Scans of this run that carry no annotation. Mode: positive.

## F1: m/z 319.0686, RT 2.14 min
103.0251 41
115.0268 4
127.0284 23
128.0356 18
143.0269 7
145.0414 45
155.0383 100
156.0425 9
190.9971 5

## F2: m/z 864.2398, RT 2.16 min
140.0831 100
171.9864 51
182.0068 74
200.0192 92
200.1098 52
207.0156 17
353.0182 74
371.0284 21
519.0193 18
521.0173 16
541.0871 21
577.0617 67
578.0665 23
579.0588 54
580.0632 16
580.1776 42
595.0759 18
597.0661 16
710.1956 18
746.1756 19
768.2459 44
769.2406 18
770.2391 27
804.2208 42
805.2206 23
806.2133 62
807.2162 20
864.2376 45

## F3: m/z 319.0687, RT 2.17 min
103.0254 44
127.0285 32
128.0345 17
131.0240 5
145.0412 40
146.0457 4
155.0377 100
156.0410 6
190.9981 10

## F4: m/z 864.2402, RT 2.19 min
140.0833 100
153.9730 16
158.0956 20
171.9854 54
182.0070 75
200.0194 91
200.1093 44
353.0177 60
371.0299 19
483.0424 14
519.0198 25
521.0168 18
541.0839 21
577.0623 72
578.0634 26
579.0605 49
580.1773 42
595.0703 14
746.1762 15
768.2418 39
769.2484 25
770.2432 26
804.2145 59
805.2233 23
806.2123 56
807.2112 14
808.2040 18
864.2413 45

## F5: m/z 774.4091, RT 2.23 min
126.0298 1
134.0703 1
141.0698 1
196.1122 1
275.1241 1
356.1451 1
395.6797 1
396.1828 1
419.2542 1
441.2321 1
564.2745 1
602.0219 1
729.9428 1
730.3799 1
731.3903 1
755.4565 1
774.4072 100

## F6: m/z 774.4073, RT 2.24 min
134.0716 1
196.1201 1
259.1203 1
356.1473 1
395.6802 1
396.1779 1
441.2318 1
556.2972 2
699.3762 1
730.3956 1
755.4562 1
756.4720 1
774.4059 100

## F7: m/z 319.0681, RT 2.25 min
103.0249 53
104.0289 6
115.0257 5
127.0277 23
128.0360 17
131.0208 6
145.0413 46
146.0457 6
147.0018 6
151.0516 4
155.0384 100
156.0414 8
190.9973 5

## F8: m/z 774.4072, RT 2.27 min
134.0719 2
196.1162 1
395.6808 1
564.2733 1
594.3701 1
730.3892 1
755.4635 2
774.4069 100

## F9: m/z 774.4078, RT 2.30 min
134.0718 1
395.6817 1
403.2071 1
483.2588 1
556.2976 1
699.3622 1
730.3821 1
755.4607 2
774.4066 100

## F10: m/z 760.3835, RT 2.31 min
88.0427 10
134.0706 17
161.0374 48
164.0857 83
165.0863 8
176.0506 12
204.1210 14
222.0951 10
224.1116 21
232.1179 100
274.1285 8
275.1337 6
288.1509 10
319.1950 6
326.1671 6
331.1942 12
345.1710 12
354.1631 11
372.1748 13
469.2278 12
487.2388 63
488.2417 17
522.2951 31
523.2958 14
602.0096 11
622.0178 7
649.3981 31
650.4032 9

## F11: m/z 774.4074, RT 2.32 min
134.0695 2
196.1167 2
301.1621 1
385.2044 2
420.2552 1
665.3931 1
730.3893 2
755.4681 3
756.4623 2
774.4072 100

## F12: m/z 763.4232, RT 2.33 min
134.0716 20
161.0377 10
164.0858 67
165.0878 8
204.1201 22
224.1116 4
232.1176 100
233.1191 13
250.0946 4
274.1302 7
288.1458 15
331.1937 24
332.1981 5
487.2416 12
488.2408 5
522.2916 50
523.2993 18
649.3975 31
650.4006 12

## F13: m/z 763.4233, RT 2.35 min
134.0717 20
164.0858 71
165.0889 7
204.1207 15
232.1180 100
233.1210 14
288.1483 12
331.1935 13
522.2943 40
523.2985 17
649.3964 22
650.4000 10

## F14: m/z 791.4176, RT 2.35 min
135.0537 8
164.0851 100
165.0908 14
182.1365 9
192.0830 55
193.0864 10
210.0958 17
210.1306 13
220.0809 48
254.1181 15
310.1474 44
311.1533 9
352.1458 15
383.1908 7
391.1727 38
392.1805 12
401.2365 12
409.2213 11
445.2230 87
446.2229 26
500.2602 9
501.2502 80
502.2571 27
503.2544 10
600.3195 92
601.3231 26
602.3257 10
791.4160 48

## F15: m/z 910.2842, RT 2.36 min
140.0831 33
158.0948 5
171.9853 26
174.0023 7
178.0130 5
196.0241 19
200.1112 22
210.0407 100
211.0455 10
214.0370 26
228.0530 49
228.1449 17
229.0611 5
229.1478 4
396.0347 5
399.1498 37
400.1531 6
436.0819 5
452.0957 5
587.2191 6
623.1944 10
625.1935 12
683.2175 4
814.2834 6
850.2558 9
851.2627 5
852.2633 8
910.2841 9

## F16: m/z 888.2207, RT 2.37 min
214.0363 8
595.0936 5
746.2336 5
790.2235 73
791.2241 32
792.2269 24
793.2331 20
826.1992 17
827.2009 13
828.1990 13
829.2028 9
850.2443 57
851.2436 28
852.2455 25
853.2477 11
886.2200 100
888.2219 73

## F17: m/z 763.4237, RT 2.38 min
134.0722 21
164.0857 70
165.0884 8
204.1205 18
232.1178 100
233.1205 17
288.1487 16
331.1920 19
522.2940 43
523.2980 15
649.3959 24
650.3987 11

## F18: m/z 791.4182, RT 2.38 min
164.0856 100
165.0880 9
182.1373 8
183.0413 8
192.0826 62
210.1306 10
220.0787 41
221.0835 10
254.1161 16
310.1466 36
352.1463 12
391.1707 31
392.1744 7
401.2404 8
410.2209 8
445.2205 73
446.2280 13
500.2543 12
501.2515 64
502.2549 19
503.2525 15
572.3287 15
573.3255 10
600.3229 89
601.3275 30
602.3279 11
787.4123 8
791.4166 30

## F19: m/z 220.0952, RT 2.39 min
92.0186 25
115.0274 40
116.0330 9
128.0363 80
129.0405 4
142.0417 22
143.0495 100
144.0522 9
178.0559 5
202.0572 5
203.0658 5
204.0639 17
205.0733 8
218.0790 8
220.0954 62

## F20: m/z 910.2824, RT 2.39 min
140.0825 39
158.0955 7
171.9851 15
189.9973 5
196.0245 19
200.0200 7
200.1107 24
207.0161 5
210.0408 100
211.0436 12
214.0358 31
228.0536 42
228.1449 12
399.1524 25
400.1573 5
434.0841 5
452.0980 6
587.2168 9
588.2241 5
589.2169 5
623.1889 14
625.1907 7
742.2219 6
816.2858 6
850.2631 12
851.2711 6
852.2519 12
910.2835 7

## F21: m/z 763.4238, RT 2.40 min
134.0715 18
164.0854 72
165.0878 8
204.1205 19
232.1179 100
233.1215 15
288.1478 14
331.1923 16
332.1945 5
522.2935 44
523.2951 15
649.3946 25
650.3990 10

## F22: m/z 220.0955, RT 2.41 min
92.0185 32
93.0266 9
115.0275 37
128.0368 70
129.0404 8
142.0410 27
143.0492 100
144.0530 10
202.0620 8
203.0650 11
204.0637 13
205.0698 14
218.0788 9
220.0948 73

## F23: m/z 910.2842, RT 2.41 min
140.0831 35
158.0971 7
171.9858 12
182.0075 6
196.0221 12
200.0190 11
200.1101 21
210.0413 100
211.0459 9
212.0359 4
214.0360 21
228.0530 55
228.1439 15
229.0568 6
380.0379 6
399.1523 28
400.1543 5
434.0858 6
452.1088 5
459.1720 6
587.2146 6
623.1976 12
625.1929 9
814.2830 6
850.2670 9
851.2683 8
852.2487 10
910.2750 7

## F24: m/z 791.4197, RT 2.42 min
164.0853 71
165.0889 16
182.1329 13
192.0839 63
193.0858 7
210.1329 8
220.0804 43
254.1171 9
310.1499 47
311.1553 9
352.1478 10
383.1920 10
391.1762 17
401.2362 10
409.2229 14
445.2229 95
446.2263 34
447.2218 9
501.2488 100
502.2563 21
503.2423 9
600.3203 91
601.3243 40
602.3298 8
729.9345 8
788.4267 8
789.4213 10
791.4161 47

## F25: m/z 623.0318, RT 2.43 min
269.9244 5
289.9314 7
331.9448 12
351.9511 8
353.9464 5
373.9569 4
393.9647 23
395.9608 4
413.9704 15
415.9661 13
455.9831 19
457.9793 7
475.9893 20
477.9854 38
478.9849 4
540.0039 97
541.0068 10
558.0153 28
623.0314 100

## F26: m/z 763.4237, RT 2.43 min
134.0717 21
156.0794 5
164.0856 69
165.0896 8
204.1209 16
232.1177 100
233.1203 13
288.1476 18
289.1513 4
331.1936 17
332.1966 4
522.2939 44
523.2972 15
649.3973 25
650.3991 11

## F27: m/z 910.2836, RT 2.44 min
140.0830 46
158.0956 10
171.9857 12
182.0076 12
189.9972 8
196.0241 12
200.0195 23
200.1109 30
210.0406 100
211.0433 8
214.0368 20
228.0534 60
228.1439 14
229.0545 9
270.1567 7
399.1521 40
400.1531 7
434.0936 11
452.0982 9
454.0967 8
587.2189 10
623.1999 11
683.2234 6
814.2849 12
850.2640 18
852.2582 17
853.2636 7
910.2816 10

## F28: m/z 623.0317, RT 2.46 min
269.9239 4
287.9352 4
289.9309 6
290.9151 4
331.9445 11
333.9402 4
351.9518 8
353.9473 5
373.9564 4
393.9641 20
395.9612 4
413.9709 12
415.9664 13
455.9829 19
457.9795 6
475.9901 19
477.9853 34
478.9847 4
540.0040 88
541.0070 10
558.0148 29
559.0187 4
623.0317 100

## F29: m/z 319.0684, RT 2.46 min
103.0251 40
127.0285 36
128.0361 22
131.0226 5
145.0410 58
155.0376 100
156.0402 13
190.9965 10

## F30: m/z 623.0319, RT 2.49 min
269.9234 4
289.9320 6
290.9149 4
291.9263 4
329.9481 4
331.9452 11
351.9528 8
353.9485 4
373.9590 4
393.9643 20
413.9715 12
415.9666 11
455.9835 18
457.9790 6
475.9901 20
477.9856 35
478.9834 4
540.0045 88
541.0068 10
558.0159 29
623.0325 100

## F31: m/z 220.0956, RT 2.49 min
92.0197 26
93.0253 6
115.0267 45
128.0368 62
142.0415 25
143.0491 100
144.0515 7
193.0809 5
202.0594 5
203.0668 7
204.0646 9
205.0701 12
217.0734 5
220.0959 60

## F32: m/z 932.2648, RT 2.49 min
352.1660 7
421.1334 15
422.1360 5
438.1094 32
439.1065 7
440.1165 6
481.1577 42
482.1641 11
567.0994 10
569.0919 6
627.1155 4
836.2698 33
837.2702 18
838.2609 16
872.2433 10
873.2363 4
874.2409 8
896.2895 74
897.2936 24
898.2858 31
899.2917 11
900.2967 5
932.2625 100

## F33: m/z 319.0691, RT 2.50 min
103.0260 43
127.0288 54
128.0354 28
131.0204 5
145.0413 53
155.0381 100
156.0400 8
190.9991 9

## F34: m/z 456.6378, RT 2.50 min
84.0120 9
107.0585 13
135.0909 7
140.0833 61
141.0849 13
153.9697 6
158.0948 22
163.9931 6
168.0797 6
171.9864 43
178.0118 13
182.0071 67
183.0097 13
185.1086 6
189.9973 37
196.0261 18
200.0191 100
201.0235 11
210.0411 41
214.0363 33
228.0520 17
228.1423 13
270.1555 18
385.1353 5
398.0310 7
399.1537 16
412.6999 7
454.2686 10

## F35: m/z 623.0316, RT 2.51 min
125.9662 4
287.9368 4
289.9317 6
290.9168 4
291.9285 4
329.9487 4
331.9439 12
351.9523 8
353.9481 5
373.9565 4
393.9644 20
413.9715 13
415.9672 13
455.9825 18
457.9789 6
475.9899 20
477.9860 33
478.9852 4
540.0040 89
541.0062 9
558.0147 29
559.0189 4
623.0320 100

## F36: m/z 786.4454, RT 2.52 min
98.0310 9
126.0289 29
134.0719 61
164.0856 14
192.0834 23
220.0803 22
220.1530 6
231.1326 8
241.1180 7
243.1357 10
259.1302 61
260.1345 9
289.1407 9
360.1830 7
406.2461 4
409.2441 5
422.2425 9
427.2540 12
428.2554 4
450.2340 100
451.2373 27
452.2416 5
500.3107 9
528.3006 6
597.3615 4
625.3585 17
626.3629 8
786.4459 34

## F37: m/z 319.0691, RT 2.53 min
103.0264 34
127.0291 28
128.0359 19
131.0237 6
145.0411 44
155.0381 100
156.0422 7
190.9979 7

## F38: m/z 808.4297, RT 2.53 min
142.0622 1
199.1251 1
228.1456 1
256.1772 1
349.2373 1
350.2416 1
369.2663 2
412.6972 1
413.1953 1
431.2223 1
444.1864 1
511.3355 1
546.2934 2
547.2986 1
557.2766 1
561.2614 1
670.3250 1
686.3212 1
691.3785 1
692.3948 1
719.3796 4
720.3783 2
737.3850 1
786.4771 1
787.4834 1
805.4816 2
806.4709 1
808.4279 100

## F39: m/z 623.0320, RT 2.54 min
289.9314 6
331.9445 10
351.9527 8
353.9469 4
393.9644 19
413.9711 11
415.9670 11
455.9829 18
457.9799 5
475.9905 17
477.9857 31
540.0039 87
541.0071 11
558.0151 26
623.0320 100

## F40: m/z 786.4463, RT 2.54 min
98.0306 12
126.0293 34
134.0717 64
135.0756 7
164.0861 16
192.0835 19
220.0805 19
220.1543 6
231.1337 12
241.1181 5
243.1350 7
259.1310 65
260.1338 12
289.1426 6
360.1824 6
409.2436 8
422.2388 8
427.2527 13
450.2339 100
451.2374 33
452.2408 6
500.3101 8
528.3056 11
529.3076 4
625.3606 16
626.3610 7
786.4442 32

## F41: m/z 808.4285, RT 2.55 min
199.1258 1
349.2415 1
369.2650 1
400.1749 1
412.6913 2
413.1970 2
431.2268 1
444.1934 1
546.2926 2
547.3029 1
670.3232 1
686.3199 1
691.3880 1
719.3817 5
720.3883 2
721.3913 1
737.3819 1
805.4767 1
808.4280 100

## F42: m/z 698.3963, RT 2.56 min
99.0149 18
164.0857 100
165.0891 11
262.1305 11
290.1271 92
291.1302 16
417.2327 20
418.2357 4

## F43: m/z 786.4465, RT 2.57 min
98.0303 16
126.0294 39
134.0718 65
135.0748 7
164.0857 20
192.0833 24
220.0808 24
220.1538 6
231.1338 12
241.1185 5
243.1347 8
259.1305 66
260.1333 13
289.1444 7
360.1838 7
378.1957 5
409.2429 8
422.2397 7
427.2534 13
428.2545 4
450.2343 100
451.2375 32
452.2390 5
500.3089 10
528.3049 12
625.3616 18
626.3618 8
786.4470 32

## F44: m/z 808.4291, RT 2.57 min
134.0725 1
412.6928 3
413.1932 2
431.2261 1
546.2900 2
547.3014 1
561.2712 1
670.3231 1
686.3155 1
719.3811 4
720.3822 2
737.3890 2
738.3893 1
808.4289 100

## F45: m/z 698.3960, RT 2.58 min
99.0148 19
164.0857 100
165.0893 12
262.1306 11
290.1271 91
291.1305 19
417.2331 20
418.2349 6

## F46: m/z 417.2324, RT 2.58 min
99.0149 17
121.0378 6
164.0858 100
165.0896 11
262.1305 4
290.1254 9

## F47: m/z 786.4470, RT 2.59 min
98.0303 16
126.0293 44
134.0718 79
135.0752 7
164.0859 21
192.0835 27
220.0797 26
220.1534 8
231.1336 14
241.1181 6
243.1346 9
259.1305 75
260.1339 14
281.1378 5
289.1433 9
360.1852 9
409.2432 6
422.2376 10
427.2532 13
428.2547 5
450.2341 100
451.2370 34
452.2385 5
500.3091 9
528.3050 12
625.3581 19
626.3622 8
786.4461 32

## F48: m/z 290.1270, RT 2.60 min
99.0143 71
100.0189 5
149.0594 7
164.0853 100
165.0872 12

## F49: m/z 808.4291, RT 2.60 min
400.1800 1
412.6941 3
413.1950 1
431.2279 1
546.2946 2
547.2935 1
670.3251 1
686.3148 1
719.3804 5
720.3840 2
721.3948 1
737.3896 1
738.3929 1
805.4757 1
806.4793 1
808.4291 100

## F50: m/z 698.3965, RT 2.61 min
99.0149 18
164.0855 100
165.0888 12
262.1297 10
290.1270 89
291.1303 18
417.2328 18
418.2360 6

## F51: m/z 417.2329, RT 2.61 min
99.0151 15
121.0390 5
164.0859 100
165.0892 11
262.1271 4
290.1281 8

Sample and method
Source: Lyngbya sp.
MS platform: impact HD
Latitude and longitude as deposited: 4.27 S, 152.34 E
Shrimp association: shrimp
Material: cyanobacterial biomass
Extract: dichloromethane-methanol (2:1)
Setting: Papua New Guinea
Project: Moorena bouillonii extracts
MassIVE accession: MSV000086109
